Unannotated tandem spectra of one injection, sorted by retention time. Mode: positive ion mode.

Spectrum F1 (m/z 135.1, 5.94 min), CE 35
peak_mz,Abundance
88.0,100
89.0,95
118.0,13
116.9,4
89.9,2

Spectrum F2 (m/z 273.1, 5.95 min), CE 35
peak_mz,Abundance
137.0,100
89.9,2
256.2,1
255.1,1

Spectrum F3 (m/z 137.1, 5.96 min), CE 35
peak_mz,Abundance
90.0,100
89.0,27
120.0,8
119.0,5
91.0,4
118.0,2

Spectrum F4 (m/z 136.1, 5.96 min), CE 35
peak_mz,Abundance
89.0,100
90.0,37
119.1,9
117.8,5

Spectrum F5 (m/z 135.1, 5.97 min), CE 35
peak_mz,Abundance
88.0,100
89.0,69
118.0,9
116.9,4
106.1,3
90.1,2

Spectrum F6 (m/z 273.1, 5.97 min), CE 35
peak_mz,Abundance
137.1,100
90.0,2
256.1,1
255.2,1

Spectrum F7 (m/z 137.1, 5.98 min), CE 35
peak_mz,Abundance
90.0,100
89.0,27
120.1,9
118.9,5
91.0,4
117.9,1

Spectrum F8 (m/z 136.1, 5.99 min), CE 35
peak_mz,Abundance
89.0,100
90.0,39
119.0,10
117.9,4

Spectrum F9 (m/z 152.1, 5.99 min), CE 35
peak_mz,Abundance
135.1,100
105.0,1

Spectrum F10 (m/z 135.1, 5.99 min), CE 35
peak_mz,Abundance
88.0,100
89.0,49
117.9,7
106.0,4
116.9,3

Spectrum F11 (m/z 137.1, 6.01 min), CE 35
peak_mz,Abundance
90.0,100
89.0,25
120.1,8
118.9,5
91.0,4
117.9,2

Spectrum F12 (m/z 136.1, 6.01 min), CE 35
peak_mz,Abundance
89.0,100
90.0,40
119.0,9
117.9,5
91.0,1

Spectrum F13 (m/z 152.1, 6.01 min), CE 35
peak_mz,Abundance
135.1,100
105.1,1

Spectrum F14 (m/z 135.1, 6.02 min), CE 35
peak_mz,Abundance
87.9,100
89.0,42
118.0,6
106.0,6
117.0,3

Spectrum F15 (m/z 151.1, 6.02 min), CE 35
peak_mz,Abundance
134.2,100
104.1,1

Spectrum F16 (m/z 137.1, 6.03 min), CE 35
peak_mz,Abundance
90.0,100
89.0,26
120.0,9
119.0,5
91.0,5
118.1,2

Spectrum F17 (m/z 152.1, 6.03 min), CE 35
peak_mz,Abundance
135.1,100
105.1,1

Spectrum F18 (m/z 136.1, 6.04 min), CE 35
peak_mz,Abundance
89.0,100
90.0,38
119.0,9
117.9,4

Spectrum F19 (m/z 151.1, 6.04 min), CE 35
peak_mz,Abundance
134.1,100
104.2,1

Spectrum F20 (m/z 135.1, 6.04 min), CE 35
peak_mz,Abundance
88.0,100
89.0,38
118.1,5
106.0,5
116.9,3

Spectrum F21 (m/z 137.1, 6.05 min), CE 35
peak_mz,Abundance
90.1,100
89.0,26
120.0,9
91.1,5
119.0,4
118.1,1

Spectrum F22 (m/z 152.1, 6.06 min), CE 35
peak_mz,Abundance
135.0,100
105.1,2

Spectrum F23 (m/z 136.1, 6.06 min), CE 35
peak_mz,Abundance
89.0,100
90.1,37
119.1,9
118.0,4

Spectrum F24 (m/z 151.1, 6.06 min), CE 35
peak_mz,Abundance
134.1,100
104.0,1

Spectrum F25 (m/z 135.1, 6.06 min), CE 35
peak_mz,Abundance
88.0,100
89.0,39
118.0,7
106.1,5
116.9,3
90.0,1

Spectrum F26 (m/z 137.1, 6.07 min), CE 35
peak_mz,Abundance
90.0,100
89.0,27
120.0,7
119.0,4
91.0,3

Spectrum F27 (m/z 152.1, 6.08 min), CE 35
peak_mz,Abundance
135.0,100
105.0,2

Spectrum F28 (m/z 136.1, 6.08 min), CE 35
peak_mz,Abundance
89.0,100
90.0,38
119.1,8
118.0,4

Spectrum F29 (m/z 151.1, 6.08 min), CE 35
peak_mz,Abundance
134.1,100
104.1,1

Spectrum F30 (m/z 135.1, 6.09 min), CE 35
peak_mz,Abundance
88.0,100
89.1,45
118.0,6
106.1,4
116.8,3

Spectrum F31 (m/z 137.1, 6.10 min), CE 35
peak_mz,Abundance
90.0,100
89.0,30
120.1,8
119.0,6
91.0,4
118.0,1

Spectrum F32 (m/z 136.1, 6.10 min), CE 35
peak_mz,Abundance
89.0,100
90.0,36
119.0,9
117.9,3

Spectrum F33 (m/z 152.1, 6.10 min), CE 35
peak_mz,Abundance
135.0,100
105.0,2

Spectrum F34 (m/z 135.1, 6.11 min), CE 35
peak_mz,Abundance
87.9,100
89.0,50
118.1,7
106.1,4
116.9,3
90.1,1

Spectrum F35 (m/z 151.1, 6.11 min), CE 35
peak_mz,Abundance
134.1,100
104.1,1

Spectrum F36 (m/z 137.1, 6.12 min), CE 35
peak_mz,Abundance
90.0,100
89.0,27
120.0,6
119.0,5
91.1,4
118.0,2

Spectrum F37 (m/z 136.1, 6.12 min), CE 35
peak_mz,Abundance
89.0,100
90.1,39
119.1,9
117.9,4

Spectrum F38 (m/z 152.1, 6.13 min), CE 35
peak_mz,Abundance
135.1,100
134.2,5
105.0,2

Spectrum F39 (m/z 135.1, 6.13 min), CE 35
peak_mz,Abundance
88.0,100
89.0,53
118.0,8
106.0,4
116.8,3
90.0,2

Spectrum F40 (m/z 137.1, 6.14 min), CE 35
peak_mz,Abundance
90.0,100
89.0,31
120.0,6
118.9,5
91.1,3

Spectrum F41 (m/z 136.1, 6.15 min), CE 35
peak_mz,Abundance
89.0,100
90.0,40
119.0,9
117.9,4

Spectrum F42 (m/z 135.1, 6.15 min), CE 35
peak_mz,Abundance
88.0,100
89.0,58
118.0,9
116.9,3
106.0,3
90.1,1
107.1,1

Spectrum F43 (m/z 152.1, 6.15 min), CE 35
peak_mz,Abundance
135.0,100
134.1,40
105.0,8
106.1,1

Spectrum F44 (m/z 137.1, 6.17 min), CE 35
peak_mz,Abundance
90.0,100
89.0,30
120.0,9
119.0,6
91.0,4
117.9,1

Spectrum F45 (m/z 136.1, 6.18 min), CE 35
peak_mz,Abundance
89.0,100
90.0,37
118.9,8
117.9,5
91.0,1

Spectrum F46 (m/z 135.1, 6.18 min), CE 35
peak_mz,Abundance
87.9,100
88.9,33
118.0,5
116.9,3
106.0,2
107.1,2

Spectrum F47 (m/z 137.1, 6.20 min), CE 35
peak_mz,Abundance
90.0,100
120.0,6
118.9,5
91.0,3

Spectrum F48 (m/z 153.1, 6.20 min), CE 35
peak_mz,Abundance
135.0,100
106.0,21
88.0,3
136.0,1

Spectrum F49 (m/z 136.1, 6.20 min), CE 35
peak_mz,Abundance
89.0,100
90.1,40
119.0,11
118.0,7

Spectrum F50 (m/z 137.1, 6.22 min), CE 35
peak_mz,Abundance
90.0,100
118.9,7
120.1,6
91.1,3

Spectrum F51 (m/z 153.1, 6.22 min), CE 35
peak_mz,Abundance
135.0,100
106.0,21
88.0,3
136.0,1

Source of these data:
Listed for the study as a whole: Medicago truncatula, blank sample
Instrument: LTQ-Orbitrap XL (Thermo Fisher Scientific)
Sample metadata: tissue: shoot; cultivar: Jemalong A17; treatment: 13C-labeled
Study: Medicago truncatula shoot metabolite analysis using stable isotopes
